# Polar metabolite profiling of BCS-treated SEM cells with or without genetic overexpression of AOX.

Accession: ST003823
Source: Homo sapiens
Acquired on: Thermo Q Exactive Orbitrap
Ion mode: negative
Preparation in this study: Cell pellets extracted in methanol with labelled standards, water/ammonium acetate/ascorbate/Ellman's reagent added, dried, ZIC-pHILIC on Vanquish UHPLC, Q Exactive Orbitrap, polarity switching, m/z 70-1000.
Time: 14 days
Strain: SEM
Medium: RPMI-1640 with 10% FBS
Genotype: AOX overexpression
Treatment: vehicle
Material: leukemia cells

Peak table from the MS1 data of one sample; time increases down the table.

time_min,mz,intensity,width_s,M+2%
16.60,112.988,1.6e5,19,-
16.75,80.965,3.3e5,13,-
16.75,314.886,6.8e4,148,-
16.78,250.948,1.1e5,150,-
16.86,112.988,1.4e5,25,-
16.86,93.019,7.4e4,34,-
17.09,115.076,7.5e5,69,-
17.09,112.988,1.2e5,5,-
17.09,93.019,6.4e4,6,-
17.15,80.965,3.1e5,17,-
17.28,93.019,5.9e4,23,-
17.38,154.960,6.6e4,136,-
17.41,180.958,6.4e4,197,-
17.48,254.919,7.3e4,72,-
17.48,394.965,7.8e5,28,9
17.48,172.970,8.5e4,139,-
17.56,94.993,2.2e5,118,-
17.56,335.017,8.8e4,91,-
17.61,100.040,5.9e4,322,-
17.64,246.930,6.5e4,31,-
17.64,350.870,5.7e4,8,-
17.66,310.878,6.3e4,19,-
17.69,93.019,6.5e4,18,-
17.74,129.019,4.6e5,36,-
17.74,80.965,3.4e5,108,-
17.74,169.098,4.9e4,257,-
17.77,109.041,6.0e4,243,-
17.79,129.031,1.3e5,284,-
17.82,129.019,3.5e5,25,-
17.82,99.009,2.9e5,54,-
17.82,86.025,5.7e4,323,-
17.84,166.015,9.6e4,50,-
17.84,200.957,8.4e4,10,-
17.84,122.931,7.0e4,6,-
17.84,220.147,5.9e4,5,-
17.84,562.801,5.4e4,4,-
17.84,334.733,5.0e4,3,-
17.86,306.922,1.4e5,36,-
17.87,498.819,1.5e5,11,-
17.87,140.934,1.3e5,10,-
17.87,127.003,1.1e5,6,-
17.87,204.913,7.5e4,81,-
17.87,860.386,7.4e4,6,-
17.87,313.917,5.0e4,4,-
17.89,180.926,5.1e5,26,-
17.89,288.887,1.9e5,14,-
17.89,137.036,1.2e5,381,-
17.89,115.003,8.5e4,7,-
17.89,375.869,6.2e4,6,-
17.89,460.825,5.5e4,18,-
17.89,409.866,5.5e4,6,-
17.92,272.921,9.4e5,12,-
17.92,162.953,4.4e5,10,-
17.92,188.930,2.7e5,25,-
17.92,79.865,2.2e5,12,-
17.92,248.895,1.8e5,18,-
17.92,237.932,1.5e5,8,-
17.92,226.018,1.5e5,11,-
17.92,103.412,1.3e5,7,-
17.92,162.951,1.1e5,10,-
17.92,838.396,1.1e5,6,-
17.92,222.915,9.7e4,6,-
17.94,416.842,5.5e4,16,-
17.94,352.863,4.5e5,21,-
17.94,228.941,3.7e5,9,-
17.94,91.639,3.7e5,7,-
17.94,458.827,2.2e5,18,-
17.94,388.887,1.8e5,7,-
17.94,100.002,1.5e5,7,-
17.94,228.837,1.4e5,10,-
17.94,257.922,1.4e5,9,-
17.94,123.003,1.3e5,21,-
17.94,122.931,1.2e5,18,-
17.94,73.978,1.2e5,6,-
17.94,527.831,1.2e5,6,-
17.94,85.752,1.1e5,7,-
17.94,139.001,1.1e5,12,-
17.94,359.891,1.1e5,16,-
17.94,83.726,9.1e4,25,-
17.94,205.974,7.2e4,6,-
17.94,564.791,6.0e4,5,-
17.96,246.898,5.5e5,21,-
17.96,269.958,4.7e5,26,-
17.97,789.409,7.2e5,18,-
17.97,164.964,6.5e5,26,-
17.97,860.053,5.8e5,18,-
17.97,228.942,4.4e5,25,-
17.97,156.955,2.3e5,22,-
17.97,122.972,2.0e5,10,-
17.97,228.841,2.0e5,8,-
17.97,162.904,1.8e5,21,-
17.97,246.942,1.6e5,16,-
17.97,951.194,1.6e5,16,-
17.97,315.402,1.6e5,4,-
17.97,580.814,1.5e5,18,-
17.97,82.973,1.4e5,26,-
17.97,311.939,1.3e5,18,-
17.97,82.087,1.3e5,6,-
17.97,641.779,1.3e5,7,-
17.97,230.947,1.2e5,18,-
17.97,100.219,9.4e4,21,-
17.97,87.974,8.4e4,9,-
17.97,231.943,8.3e4,6,-
17.97,93.861,7.7e4,7,-
17.97,454.851,7.2e4,7,-
17.97,509.841,7.0e4,17,-
17.99,230.936,9.9e5,26,-
17.99,522.863,6.7e5,19,-
17.99,294.869,1.8e5,25,-
17.99,354.860,1.5e5,15,-
17.99,469.854,6.9e4,7,-
17.99,613.803,1.2e6,18,-
17.99,908.711,1.1e6,21,-
17.99,864.724,9.9e5,19,-
17.99,402.873,9.0e5,23,-
17.99,164.978,8.4e5,29,-
17.99,950.693,7.9e5,18,-
17.99,484.850,5.9e5,22,-
17.99,772.250,5.9e5,15,-
17.99,873.383,5.8e5,15,-
17.99,613.301,5.6e5,18,-
17.99,277.925,5.2e5,23,-
17.99,286.890,5.2e5,18,-
17.99,150.962,3.8e5,31,-
17.99,203.987,3.5e5,26,-
17.99,334.875,3.2e5,25,-
17.99,392.855,3.2e5,22,-
17.99,706.784,2.6e5,18,-
17.99,789.743,1.9e5,13,-
17.99,832.744,1.8e5,9,-
17.99,372.894,1.6e5,18,-
17.99,527.330,1.4e5,6,-
17.99,295.039,1.3e5,23,-
17.99,399.884,9.7e4,15,-
17.99,335.061,9.3e4,12,-
17.99,401.084,8.9e4,20,-
18.01,244.963,2.4e5,23,-
18.01,620.815,1.5e5,18,-
18.01,362.891,1.0e6,20,-
18.01,296.920,8.8e5,25,-
18.01,82.975,8.5e5,26,-
18.01,802.741,8.1e5,18,-
18.01,739.261,6.9e5,16,-
18.01,970.689,6.3e5,21,-
18.01,468.855,6.1e5,19,-
18.01,838.063,5.8e5,21,-
18.01,171.960,4.9e5,26,-
18.01,588.836,4.9e5,18,-
18.01,825.231,4.6e5,18,-
18.01,792.245,4.6e5,18,-
18.01,683.443,4.3e5,16,-
18.01,845.230,3.6e5,16,-
18.01,79.865,2.8e5,12,-
18.01,103.413,2.4e5,9,-
18.01,932.698,2.3e5,22,-
18.01,931.195,2.3e5,9,-
18.01,567.831,2.3e5,16,-
18.01,165.973,2.3e5,12,-
18.01,580.314,2.1e5,12,-
18.01,944.026,2.0e5,18,-
18.01,574.821,2.0e5,16,-
18.01,918.711,2.0e5,4,-
18.01,779.763,1.9e5,21,-
18.01,860.386,1.9e5,7,-
18.01,874.052,1.8e5,6,-
18.01,363.886,1.7e5,12,-
18.01,297.914,1.5e5,18,-
18.01,101.989,1.4e5,10,-
18.01,377.910,1.4e5,15,-
18.01,694.804,1.4e5,14,-
18.01,683.778,1.2e5,16,-
18.01,390.923,1.0e5,13,-
18.01,699.777,1.0e5,13,-
18.01,284.958,1.0e5,16,-
18.01,72.535,9.5e4,7,-
18.01,384.875,9.1e4,9,-
18.01,392.938,9.0e4,8,-
18.01,271.938,7.6e4,6,-
18.01,680.789,6.5e4,9,-
18.03,547.827,5.8e5,20,-
18.03,648.120,9.9e4,9,-
18.03,667.286,8.9e4,19,-
18.04,190.955,9.6e5,28,-
18.04,754.088,6.1e5,18,-
18.04,686.281,6.0e5,16,-
18.04,633.297,5.8e5,15,-
18.04,895.373,5.0e5,18,-
18.04,91.639,4.8e5,12,-
18.04,560.317,4.5e5,15,-
18.04,878.214,3.8e5,16,-
18.04,269.928,3.4e5,21,-
18.04,898.211,3.3e5,13,-
18.04,176.976,2.5e5,19,-
18.04,124.972,2.4e5,32,-
18.04,966.017,2.2e5,10,-
18.04,696.774,2.2e5,13,-
18.04,812.748,2.0e5,18,-
18.04,91.638,1.6e5,23,-
18.04,185.976,1.6e5,19,-
18.04,76.200,1.4e5,13,-
18.04,218.968,1.4e5,19,-
18.04,369.386,1.3e5,13,-
18.04,489.853,1.3e5,16,-
18.04,87.974,1.0e5,7,-
18.04,608.790,9.6e4,7,-
18.04,73.727,8.5e4,23,-
18.04,590.815,7.9e4,3,-
18.04,352.945,7.7e4,15,-
18.04,161.976,6.6e4,7,-
18.04,314.917,5.3e4,3,-
18.06,144.975,1.0e6,32,-
18.06,526.828,7.2e5,21,-
18.06,480.853,7.0e5,16,-
18.06,402.884,6.8e5,23,-
18.06,931.697,5.7e5,21,-
18.06,666.282,5.6e5,19,-
18.06,732.095,4.9e5,16,-
18.06,983.678,4.9e5,18,-
18.06,162.953,3.9e5,16,-
18.06,759.766,3.8e5,16,-
18.06,792.746,3.7e5,12,-
18.06,400.847,3.0e5,18,-
18.06,124.002,2.9e5,28,-
18.06,99.006,2.8e5,26,-
18.06,865.730,2.6e5,12,-
18.06,134.973,2.4e5,25,-
18.06,752.760,1.7e5,6,-
18.06,971.694,1.7e5,7,-
18.06,403.878,1.4e5,18,-
18.06,70.313,1.4e5,4,-
18.06,684.112,1.4e5,9,-
18.06,483.874,1.3e5,19,-
18.06,242.947,1.1e5,9,-
18.06,85.752,1.1e5,7,-
18.06,375.923,9.7e4,18,-
18.06,600.817,9.6e4,15,-
18.06,93.861,9.6e4,9,-
18.06,412.886,7.8e4,32,-
18.06,697.109,7.0e4,10,-
18.06,500.815,6.3e4,9,-
18.08,295.405,3.0e5,20,-
18.08,228.908,1.6e5,26,-
18.08,228.956,1.5e5,26,-
18.08,271.946,1.4e5,16,-
18.08,294.876,1.4e5,25,-
18.08,440.798,1.1e5,19,-
18.08,338.930,5.5e4,4,-
18.09,96.988,1.1e6,32,-
18.09,296.908,7.8e5,23,-
18.09,163.963,7.3e5,28,-
18.09,719.266,6.2e5,19,-
18.09,767.418,5.9e5,13,-
18.09,309.951,3.3e5,25,-
18.09,408.884,3.2e5,11,-
18.09,726.780,2.9e5,19,-
18.09,454.351,2.0e5,16,-
18.09,654.792,1.8e5,21,-
18.09,754.422,1.6e5,13,-
18.09,228.839,1.6e5,4,-
18.09,628.830,1.5e5,19,-
18.09,84.991,1.5e5,23,-
18.09,394.852,1.5e5,26,-
18.09,646.791,1.4e5,15,-
18.09,293.919,1.1e5,18,-
18.09,378.886,1.0e5,18,-
18.09,449.861,1.0e5,16,-
18.09,349.389,1.0e5,15,-
18.09,334.735,9.8e4,23,-
18.09,98.025,9.5e4,10,-
18.09,115.003,7.4e4,7,-
18.11,343.897,2.2e5,25,-
18.11,294.859,5.7e4,10,-
18.11,162.967,4.5e5,29,-
18.11,123.971,4.4e5,25,-
18.11,167.961,2.8e5,28,-
18.11,692.786,2.5e5,15,-
18.11,270.929,2.4e5,19,-
18.11,253.927,1.3e5,18,-
18.11,909.714,1.3e5,16,-
18.11,402.372,1.0e5,7,-
18.11,456.894,8.9e4,7,-
18.11,205.966,8.4e4,6,-
18.13,400.911,1.6e5,6,-
18.13,228.951,1.2e5,26,-
18.13,228.901,5.1e4,10,-
18.14,190.943,4.8e5,29,-
18.14,673.799,2.7e5,16,-
18.14,188.948,2.3e5,10,-
18.14,122.972,2.3e5,16,-
18.14,803.073,1.9e5,19,-
18.14,229.024,1.7e5,12,-
18.14,825.062,1.6e5,6,-
18.14,168.962,1.5e5,29,-
18.14,189.008,1.0e5,16,-
18.14,100.002,7.6e4,10,-
18.14,348.911,6.5e4,21,-
18.16,162.953,3.5e5,7,-
18.16,163.015,2.0e5,26,-
18.16,136.983,1.2e5,10,-
18.16,838.397,1.1e5,12,-
18.16,205.974,1.1e5,12,-
18.16,220.919,1.0e5,6,-
18.16,478.857,1.0e5,26,-
18.16,188.956,9.2e4,10,-
18.16,434.856,7.1e4,12,-
18.16,350.929,6.9e4,3,-
18.16,418.904,6.3e4,16,-
18.16,313.917,5.8e4,5,-
18.16,364.877,5.5e4,7,-
18.16,418.866,5.2e4,4,-
18.19,182.989,2.3e5,34,-
18.19,182.923,1.4e5,13,-
18.19,138.999,1.1e5,15,-
18.19,102.990,7.8e4,18,-
18.19,291.161,6.2e4,6,-
18.21,266.929,1.5e5,15,-
18.21,218.968,9.1e4,6,-
18.21,790.077,8.3e4,6,-
18.21,898.709,7.8e4,7,-
18.21,438.865,6.2e4,6,-
18.23,388.887,9.0e4,6,-
18.23,860.386,7.4e4,7,-
18.23,112.988,6.3e4,7,-
18.23,173.118,5.3e4,6,-
18.23,220.147,5.0e4,7,-
18.26,162.954,2.5e5,9,-
18.26,93.019,8.2e4,66,-
18.26,156.943,7.6e4,18,-
18.26,222.915,7.0e4,10,-
18.26,240.950,6.1e4,9,-
18.26,161.952,5.2e4,6,-
18.28,115.076,8.4e5,38,-
18.28,162.954,1.6e5,9,-
18.28,228.205,6.5e4,4,-
18.28,865.377,5.6e4,7,-
18.28,328.879,5.6e4,10,-
18.28,291.895,5.3e4,6,-
18.33,162.954,1.1e5,6,-
18.33,200.957,1.0e5,19,-
18.33,905.695,6.8e4,8,-
18.35,640.782,1.1e5,6,-
18.36,355.873,2.3e5,8,-
18.36,840.706,2.1e5,8,-
18.36,746.746,1.6e5,8,-
18.36,693.766,1.5e5,6,-
18.36,620.786,1.3e5,8,-
18.36,726.750,1.3e5,9,-
18.36,673.770,1.3e5,6,-
18.36,799.731,1.2e5,9,-
18.36,832.715,1.2e5,8,-
18.36,779.734,1.2e5,9,-
18.36,194.906,1.0e5,9,-
18.36,808.063,9.2e4,6,-
18.36,117.929,6.4e4,12,-
18.36,587.798,5.1e4,8,-
18.38,522.806,3.3e5,9,9
18.38,408.855,3.1e5,8,-
18.38,628.773,2.2e5,8,9
18.38,562.800,2.2e5,8,-
18.38,668.765,5.0e4,12,-
18.38,456.834,5.3e5,9,-
18.38,734.737,1.6e5,9,-
18.38,375.869,1.5e5,11,-
18.38,946.671,1.4e5,8,-
18.38,567.802,7.8e4,7,-
18.38,807.718,6.5e4,6,-
18.38,180.958,5.5e4,11,-
18.38,134.986,5.2e4,15,-
18.40,681.757,8.3e4,5,-
18.40,648.769,6.0e4,5,-
18.40,595.785,5.1e4,6,-
18.41,416.842,1.0e6,8,6
18.41,116.928,5.4e5,18,-
18.41,284.898,7.1e4,10,-
18.41,656.755,5.8e4,5,-
18.41,392.881,5.6e4,9,-
18.41,689.743,5.5e4,5,-
18.41,383.856,5.2e4,6,-
18.43,326.909,5.8e4,9,-
18.44,472.808,2.5e5,7,15
18.44,538.779,2.0e5,7,18
18.44,644.747,1.7e5,5,-
18.44,750.714,1.2e5,6,-
18.44,856.679,1.1e5,6,-
18.44,286.916,1.1e5,9,-
18.44,578.774,1.0e5,6,-
18.44,363.860,7.4e4,7,-
18.44,288.895,7.3e4,11,-
18.44,672.729,6.0e4,5,-
18.44,603.772,5.4e4,5,-
18.44,272.901,5.1e4,8,-
18.45,432.816,5.0e5,6,10
18.45,424.829,1.1e5,5,-
18.45,660.721,7.9e4,6,24
18.45,594.748,6.5e4,7,-
18.45,368.842,5.9e4,8,-
18.46,220.944,7.5e4,12,-
18.46,180.932,7.3e4,14,-
18.46,652.734,5.8e4,3,-
18.48,366.844,5.9e5,8,-
